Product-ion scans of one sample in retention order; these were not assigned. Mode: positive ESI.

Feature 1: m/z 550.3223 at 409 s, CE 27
550.3188 (100), 211.0922 (5), 212.0958 (3), 288.9201 (2), 327.0495 (1), 226.7961 (1), 369.1121 (1), 267.1193 (1), 100.8839 (1)

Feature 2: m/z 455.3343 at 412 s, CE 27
455.3311 (100), 455.2561 (1), 455.4064 (1), 455.2709 (1), 455.3911 (1)

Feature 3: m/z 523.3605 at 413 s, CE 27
523.3564 (100), 455.3311 (79), 211.0927 (8), 184.0721 (6), 463.3512 (4), 267.1187 (3)

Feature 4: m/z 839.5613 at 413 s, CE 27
656.4893 (100), 780.4803 (25), 655.4858 (17), 839.5568 (9), 86.0959 (6), 184.0721 (5)

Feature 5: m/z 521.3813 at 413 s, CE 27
521.3780 (100), 184.0720 (17), 461.3359 (9), 183.0979 (5), 185.0757 (4), 239.1233 (3), 339.2879 (3), 148.8420 (2), 453.2927 (1), 148.8524 (1), 104.1064 (1), 148.8313 (1), 93.0689 (1), 95.0845 (1)

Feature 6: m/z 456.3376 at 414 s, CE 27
456.3353 (100), 256.2617 (40), 85.0280 (39), 227.1990 (31), 397.3285 (9), 144.1009 (2), 228.2304 (2)

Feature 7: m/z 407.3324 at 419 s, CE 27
361.3244 (100), 407.3299 (67), 339.1513 (4)

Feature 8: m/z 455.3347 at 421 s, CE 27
455.3310 (100), 455.2560 (1), 455.4060 (1), 455.2711 (1)

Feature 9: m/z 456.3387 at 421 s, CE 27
228.2307 (100), 255.2302 (81), 456.3385 (13), 256.2617 (11), 227.1992 (9), 85.0280 (8)

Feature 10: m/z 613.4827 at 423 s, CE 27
317.2067 (100), 595.4270 (88), 335.2169 (50), 319.2223 (35), 521.4308 (31), 247.1280 (18), 279.2291 (16), 441.3304 (15), 301.2122 (14), 195.0974 (13), 81.0691 (13), 545.3389 (13), 333.2015 (12), 539.4418 (12), 513.3500 (11), 529.3456 (10), 595.4695 (10), 318.2133 (10)

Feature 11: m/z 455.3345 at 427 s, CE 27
455.3309 (100), 173.4998 (2)

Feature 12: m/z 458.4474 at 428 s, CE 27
458.4442 (100), 229.2340 (15), 256.2333 (13), 228.2306 (9), 257.2363 (8), 402.2243 (8), 230.2372 (8), 255.2300 (6), 284.2642 (2), 285.2674 (1), 200.1991 (1), 201.2028 (1), 85.0278 (1), 401.2211 (1), 257.2663 (1), 283.2604 (1), 228.2027 (1), 346.1632 (1), 406.8637 (1), 258.2688 (1), 202.2062 (1), 227.1986 (1)

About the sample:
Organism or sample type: Helicoverpa armigera
Instrument: Thermo Fusion Tribrid Orbitrap
This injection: material: whole larvae; method: positive mode; medium: artificial diet; time: early response (0.5-6 h); treatment: artificial diet (control); sample source: Early
Study: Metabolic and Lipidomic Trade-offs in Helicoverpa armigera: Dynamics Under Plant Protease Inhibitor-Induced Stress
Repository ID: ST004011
